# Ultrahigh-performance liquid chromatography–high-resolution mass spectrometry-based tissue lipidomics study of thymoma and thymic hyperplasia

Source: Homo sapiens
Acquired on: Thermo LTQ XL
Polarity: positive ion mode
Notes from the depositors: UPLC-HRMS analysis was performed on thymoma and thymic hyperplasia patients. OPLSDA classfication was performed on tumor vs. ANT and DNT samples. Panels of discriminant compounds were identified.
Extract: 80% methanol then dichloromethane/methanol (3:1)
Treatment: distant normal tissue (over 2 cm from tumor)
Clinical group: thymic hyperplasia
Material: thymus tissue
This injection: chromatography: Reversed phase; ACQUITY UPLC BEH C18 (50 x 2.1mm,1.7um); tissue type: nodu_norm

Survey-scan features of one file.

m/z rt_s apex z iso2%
384.337 4 1.0e4 - -
189.102 8 2.3e4 - -
116.081 8 4.0e3 - -
384.371 13 3.9e3 - -
236.114 20 3.4e3 - -
429.377 21 3.9e3 - -
145.017 21 2.9e3 - -
330.337 24 2.0e4 - -
356.316 24 5.8e3 - -
675.674 25 5.3e3 - -
436.349 25 4.2e3 - -
358.368 26 3.5e4 - -
332.331 26 1.6e4 - -
382.332 26 1.3e4 - -
452.384 26 1.0e4 - -
412.378 26 9.0e3 - -
305.303 26 7.5e3 - -
368.425 26 7.2e3 - -
336.326 26 6.7e3 - -
429.368 26 3.0e3 - -
889.913 26 3.0e3 - -
161.071 26 2.9e3 - -
428.336 26 2.8e3 - -
526.394 26 2.7e3 - -
384.337 27 1.2e4 - -
429.423 27 9.4e3 - -
443.394 27 7.3e3 - -
284.331 27 3.6e3 - -
434.323 27 3.3e3 - -
241.204 28 4.6e4 2 -
672.407 28 1.8e4 2 -
650.394 28 1.6e4 2 -
383.650 28 1.1e4 2 -
716.434 28 1.1e4 2 -
694.420 28 1.0e4 2 -
738.446 28 7.9e3 2 -
388.393 28 5.0e3 - -
429.171 29 4.5e4 2 -
106.086 29 1.8e4 - -
628.381 29 1.8e4 2 -
527.209 29 1.5e4 2 -
436.167 29 1.5e4 2 -
584.355 29 1.3e4 2 -
481.687 29 1.2e4 2 -
458.439 29 1.1e4 - -
672.418 29 8.0e3 - -
443.419 29 7.7e3 - -
562.844 29 6.7e3 - -
504.320 29 4.2e3 - -
680.420 29 3.8e3 - -
782.473 29 3.8e3 - -
204.123 30 4.6e4 - -
182.104 30 4.3e4 - -
415.169 30 4.0e4 1 -
132.077 30 2.9e4 - -
168.123 30 2.7e4 - -
564.358 30 2.6e4 - -
202.181 30 2.3e4 - -
159.028 30 2.3e4 - -
532.698 30 2.1e4 2 -
606.368 30 1.9e4 2 -
334.112 30 1.8e4 - -
173.079 30 1.8e4 - -
372.259 30 1.7e4 - -
327.201 30 1.4e4 - -
608.383 30 1.4e4 - -
178.144 30 1.2e4 - -
196.155 30 1.2e4 - -
407.332 30 9.2e3 - -
540.328 30 8.0e3 2 -
158.154 30 5.8e3 - -
407.674 30 5.6e3 - -
542.336 30 4.9e3 - -
760.459 30 4.2e3 2 -
141.113 31 3.8e4 - -
134.063 31 2.2e4 - -
290.212 31 2.2e4 - -
151.097 31 1.7e4 - -
393.208 31 1.7e4 - -
104.108 31 1.5e4 - -
257.223 31 1.3e4 - -
270.192 31 1.3e4 - -
246.171 31 1.1e4 - -
209.139 31 1.1e4 - -
233.080 31 1.0e4 - -
451.178 31 9.6e3 2 -
102.129 31 9.5e3 - -
400.167 31 9.3e3 2 -
312.238 31 8.9e3 - -
298.223 31 8.8e3 - -
652.410 31 8.5e3 - -
267.181 31 7.9e3 - -
437.234 31 6.7e3 - -
120.102 31 5.9e3 - -
114.091 32 2.3e4 - -
453.208 32 2.1e4 - -
186.149 32 2.0e4 - -
422.302 32 2.0e4 - -
214.181 32 1.4e4 - -
273.169 32 1.1e4 - -
